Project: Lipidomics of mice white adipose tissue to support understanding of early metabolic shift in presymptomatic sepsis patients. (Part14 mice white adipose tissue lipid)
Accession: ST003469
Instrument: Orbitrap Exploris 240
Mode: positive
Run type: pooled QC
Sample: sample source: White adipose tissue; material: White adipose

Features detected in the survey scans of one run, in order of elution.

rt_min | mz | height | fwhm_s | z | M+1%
0.55 | 241.215 | 2.4e6 | 3 | 2 | 29
0.56 | 221.170 | 3.7e6 | 3 | 2 | 16
0.56 | 768.537 | 3.4e6 | 3 | 1 | 51
0.56 | 521.335 | 2.6e6 | 3 | - | -
0.56 | 362.759 | 2.5e6 | 3 | - | -
0.56 | 256.850 | 2.5e6 | 3 | 3 | 51
0.56 | 235.185 | 1.7e6 | 3 | 2 | 26
0.56 | 469.363 | 1.4e6 | 3 | - | -
0.56 | 441.332 | 1.3e6 | 3 | 1 | 24
0.56 | 265.196 | 1.1e6 | 3 | - | -
0.56 | 219.712 | 9.4e5 | 3 | - | -
0.56 | 315.204 | 7.7e5 | 3 | - | -
0.56 | 406.785 | 7.3e5 | 3 | 2 | 50
0.57 | 302.196 | 4.5e6 | 3 | 1 | 14
0.57 | 346.222 | 3.2e6 | 3 | - | -
0.57 | 239.248 | 1.3e6 | 3 | - | -
0.57 | 629.401 | 1.1e6 | 3 | - | -
0.57 | 293.191 | 7.6e5 | 2 | - | -
0.57 | 456.793 | 7.3e5 | 3 | 2 | 52
0.57 | 564.359 | 6.3e5 | 3 | - | -
0.57 | 322.212 | 6.0e5 | 3 | - | -
0.58 | 388.254 | 1.3e6 | 2 | - | -
0.58 | 476.306 | 1.1e6 | 2 | - | -
0.58 | 432.280 | 9.7e5 | 2 | - | -
0.58 | 520.333 | 9.4e5 | 3 | - | -
0.58 | 608.386 | 6.3e5 | 3 | - | -
0.60 | 441.788 | 6.7e6 | 3 | - | -
0.62 | 227.450 | 3.7e6 | 6 | - | -
0.65 | 375.210 | 2.3e6 | 4 | - | -
0.67 | 713.422 | 6.6e6 | 6 | 1 | 51
0.67 | 241.093 | 2.7e6 | 5 | - | -
0.68 | 367.269 | 2.6e6 | 5 | - | -
0.69 | 442.338 | 2.0e6 | 4 | - | -
0.70 | 344.207 | 2.4e6 | 5 | - | -
0.72 | 267.001 | 5.2e6 | 4 | - | -
0.72 | 269.000 | 2.4e6 | 3 | - | -
0.72 | 299.062 | 1.8e6 | 3 | - | -
0.73 | 421.317 | 2.8e6 | 3 | - | -
0.73 | 272.060 | 1.3e6 | 6 | - | -
0.74 | 219.095 | 3.8e6 | 3 | - | -
0.74 | 477.380 | 2.2e6 | 3 | - | -
0.74 | 547.280 | 1.5e6 | 4 | - | -
0.75 | 516.332 | 5.6e6 | 3 | - | -
0.75 | 619.284 | 5.3e6 | 3 | - | -
0.75 | 851.399 | 4.4e6 | 3 | - | -
0.75 | 446.254 | 3.8e6 | 5 | - | -
0.75 | 868.375 | 3.5e6 | 2 | - | -
0.75 | 473.265 | 3.0e6 | 5 | - | -
0.75 | 279.123 | 2.2e6 | 3 | - | -
0.75 | 277.107 | 2.1e6 | 3 | - | -
0.75 | 441.208 | 2.0e6 | 4 | - | -
0.75 | 472.290 | 1.5e6 | 4 | - | -
0.75 | 627.385 | 1.0e6 | 4 | - | -
0.76 | 736.354 | 3.2e6 | 5 | - | -
0.76 | 514.297 | 2.7e6 | 5 | - | -
0.76 | 447.257 | 2.2e6 | 4 | - | -
0.76 | 640.394 | 2.0e6 | 3 | - | -
0.76 | 433.261 | 1.6e6 | 2 | - | -
0.76 | 483.248 | 1.5e6 | 4 | - | -
0.76 | 297.133 | 1.2e6 | 5 | - | -
0.77 | 223.064 | 3.6e6 | 5 | - | -
0.77 | 664.323 | 2.5e6 | 2 | - | -
0.77 | 516.295 | 1.1e6 | 3 | - | -
0.78 | 498.804 | 2.6e6 | 8 | 2 | 55
0.78 | 724.966 | 1.4e6 | 3 | 2 | 81
0.78 | 483.646 | 1.2e6 | 2 | - | -
0.80 | 458.289 | 1.0e6 | 3 | - | -
0.80 | 460.311 | 7.5e5 | 2 | - | -
0.80 | 269.175 | 7.2e5 | 3 | - | -
0.80 | 540.029 | 5.6e5 | 4 | - | -
0.82 | 219.187 | 1.2e6 | 3 | - | -
0.82 | 413.073 | 8.7e5 | 5 | 1 | 31
0.82 | 295.101 | 8.2e5 | 4 | - | -
0.82 | 429.227 | 6.8e5 | 3 | - | -
0.83 | 355.070 | 7.0e6 | 4 | 1 | 30
0.83 | 390.219 | 4.1e6 | 3 | 1 | 26
0.84 | 373.081 | 9.6e5 | 7 | 1 | 41
0.84 | 436.149 | 8.7e5 | 5 | 1 | 37
0.84 | 214.253 | 8.5e5 | 4 | - | -
0.85 | 472.306 | 9.7e5 | 3 | 1 | 38
0.85 | 578.039 | 5.9e5 | 9 | - | -
0.86 | 288.290 | 1.4e6 | 6 | 1 | 15
0.87 | 452.322 | 7.7e5 | 3 | 1 | 26
0.87 | 533.285 | 6.3e5 | 4 | 1 | 38
0.87 | 307.032 | 5.8e5 | 4 | - | -
0.88 | 470.290 | 4.6e6 | 3 | 1 | 29
0.88 | 567.364 | 1.9e6 | 4 | 1 | 34
0.88 | 414.228 | 1.0e6 | 3 | - | -
0.88 | 339.153 | 6.5e5 | 7 | 1 | 28
0.88 | 792.568 | 6.1e5 | 5 | 1 | 52
0.88 | 227.022 | 5.6e5 | 4 | - | -
0.88 | 492.309 | 5.4e5 | 5 | 1 | 30
0.89 | 506.267 | 4.3e6 | 3 | 1 | 29
0.89 | 297.082 | 3.9e6 | 4 | - | -
0.89 | 299.062 | 3.1e6 | 5 | - | -
0.89 | 225.043 | 1.9e6 | 4 | - | -
0.89 | 224.062 | 1.4e6 | 4 | 1 | 7
0.89 | 748.542 | 1.1e6 | 5 | 1 | 41
0.89 | 225.060 | 1.0e6 | 5 | - | -
0.89 | 450.204 | 8.6e5 | 3 | - | -
0.89 | 281.051 | 7.7e5 | 5 | 1 | 18
0.89 | 298.082 | 7.3e5 | 4 | - | -
0.89 | 337.075 | 7.2e5 | 4 | 1 | 22
0.89 | 399.045 | 6.7e5 | 3 | 1 | 32
0.89 | 578.374 | 6.5e5 | 9 | - | -
0.89 | 300.061 | 6.0e5 | 4 | - | -
0.90 | 266.150 | 3.8e6 | 3 | 1 | 15
0.90 | 210.087 | 3.5e6 | 3 | 1 | 10
0.90 | 433.178 | 3.4e6 | 3 | 1 | 29
0.90 | 704.515 | 1.5e6 | 5 | 1 | 37
0.90 | 640.393 | 1.2e6 | 7 | - | -
0.90 | 478.235 | 8.1e5 | 3 | 1 | 33
0.91 | 660.489 | 1.6e6 | 5 | 1 | 40
0.91 | 255.159 | 5.7e5 | 3 | - | -
0.93 | 616.463 | 2.2e6 | 5 | 1 | 36
0.94 | 572.437 | 2.2e6 | 5 | 1 | 33
0.94 | 350.173 | 7.1e5 | 3 | 1 | 18
0.95 | 528.411 | 2.2e6 | 5 | 1 | 30
0.95 | 518.324 | 1.6e6 | 5 | 1 | 35
0.95 | 447.099 | 8.2e5 | 9 | 1 | 43
0.97 | 484.384 | 2.1e6 | 5 | 1 | 24
0.97 | 323.219 | 1.5e6 | 4 | 1 | 16
0.97 | 301.237 | 1.1e6 | 3 | 1 | 20
0.97 | 806.583 | 6.8e5 | 5 | 1 | 57
0.98 | 440.358 | 1.9e6 | 5 | 1 | 26
0.98 | 302.305 | 8.5e5 | 3 | 1 | 20
0.99 | 762.557 | 1.2e6 | 5 | 1 | 46
0.99 | 503.114 | 8.0e5 | 5 | 1 | 31
1.00 | 568.340 | 4.4e6 | 5 | 1 | 34
1.00 | 718.531 | 1.6e6 | 5 | 1 | 41
1.00 | 396.332 | 1.4e6 | 5 | - | -
1.00 | 372.311 | 9.7e5 | 5 | 1 | 23
1.00 | 429.089 | 8.4e5 | 9 | 1 | 38
1.01 | 674.505 | 2.3e6 | 5 | 1 | 35
1.01 | 442.295 | 1.3e6 | 3 | 1 | 28
1.01 | 325.236 | 7.3e5 | 5 | 1 | 20
1.01 | 349.235 | 6.8e5 | 4 | 1 | 14
1.02 | 293.211 | 6.7e5 | 4 | 1 | 19
1.02 | 425.775 | 5.8e5 | 7 | 2 | 61
1.04 | 630.479 | 2.2e6 | 5 | 1 | 35
1.04 | 850.542 | 1.5e6 | 7 | 1 | 47
1.05 | 526.293 | 1.7e6 | 3 | 1 | 31
1.05 | 357.049 | 1.1e6 | 5 | 1 | 24
1.05 | 355.203 | 8.7e5 | 5 | - | -
1.05 | 510.168 | 8.4e5 | 10 | 1 | 49
1.05 | 277.216 | 5.5e5 | 7 | - | -
1.06 | 544.340 | 7.1e6 | 5 | 1 | 30
1.06 | 586.452 | 2.6e6 | 6 | 1 | 33
1.06 | 494.324 | 2.4e6 | 7 | 1 | 26
1.06 | 398.326 | 6.4e5 | 6 | - | -
1.06 | 781.982 | 6.4e5 | 6 | 2 | 77
1.07 | 542.426 | 2.7e6 | 5 | 1 | 33
1.07 | 420.154 | 9.3e5 | 5 | - | -
1.07 | 478.177 | 5.5e5 | 5 | - | -
1.08 | 227.022 | 6.7e6 | 3 | - | -
1.08 | 282.050 | 4.9e6 | 3 | - | -
1.08 | 248.059 | 4.7e6 | 3 | - | -
1.08 | 226.042 | 3.3e6 | 3 | 1 | 10
1.08 | 406.138 | 2.7e6 | 3 | 1 | 25
1.08 | 283.047 | 2.5e6 | 4 | 1 | 18
1.08 | 341.108 | 2.2e6 | 3 | 1 | 20
1.08 | 322.078 | 2.1e6 | 3 | 1 | 20
1.08 | 250.038 | 1.9e6 | 3 | - | -
1.08 | 227.040 | 1.9e6 | 4 | - | -
1.08 | 283.030 | 1.8e6 | 3 | - | -
1.08 | 229.001 | 1.5e6 | 3 | - | -
1.08 | 301.077 | 1.5e6 | 3 | - | -
1.08 | 393.106 | 1.1e6 | 4 | - | -
1.08 | 228.022 | 9.1e5 | 4 | - | -
1.08 | 249.059 | 8.3e5 | 3 | - | -
1.08 | 473.064 | 8.0e5 | 3 | - | -
1.08 | 209.102 | 7.2e5 | 3 | - | -
1.08 | 658.474 | 7.0e5 | 3 | - | -
1.08 | 397.098 | 6.5e5 | 4 | - | -
1.08 | 369.199 | 6.1e5 | 3 | - | -
1.08 | 267.036 | 5.8e5 | 3 | - | -
1.08 | 252.017 | 5.6e5 | 3 | - | -
1.09 | 207.032 | 3.4e6 | 3 | - | -
1.09 | 498.400 | 2.9e6 | 5 | 1 | 23
1.09 | 448.185 | 1.3e6 | 4 | 1 | 17
1.09 | 476.337 | 1.0e6 | 4 | - | -
1.09 | 209.012 | 8.9e5 | 3 | - | -
1.09 | 375.095 | 8.1e5 | 3 | - | -
1.09 | 554.288 | 6.4e5 | 3 | - | -
1.09 | 546.354 | 6.3e5 | 3 | - | -
1.09 | 250.056 | 6.0e5 | 3 | - | -
1.09 | 572.334 | 5.6e5 | 3 | - | -
1.10 | 202.078 | 5.3e6 | 5 | 1 | 11
1.10 | 502.293 | 2.4e6 | 3 | - | -
1.10 | 403.248 | 1.1e6 | 3 | - | -
1.10 | 203.086 | 1.1e6 | 5 | - | -
1.10 | 614.448 | 7.2e5 | 5 | - | -
1.10 | 352.306 | 6.7e5 | 9 | - | -
1.10 | 233.190 | 5.4e5 | 3 | - | -
1.11 | 454.374 | 2.5e6 | 5 | 1 | 22
1.11 | 620.358 | 1.6e6 | 3 | 1 | 47
1.11 | 335.279 | 1.4e6 | 3 | - | -
1.11 | 564.295 | 1.2e6 | 3 | 1 | 41
1.11 | 570.421 | 7.8e5 | 3 | - | -
1.11 | 732.547 | 6.8e5 | 5 | 1 | 48
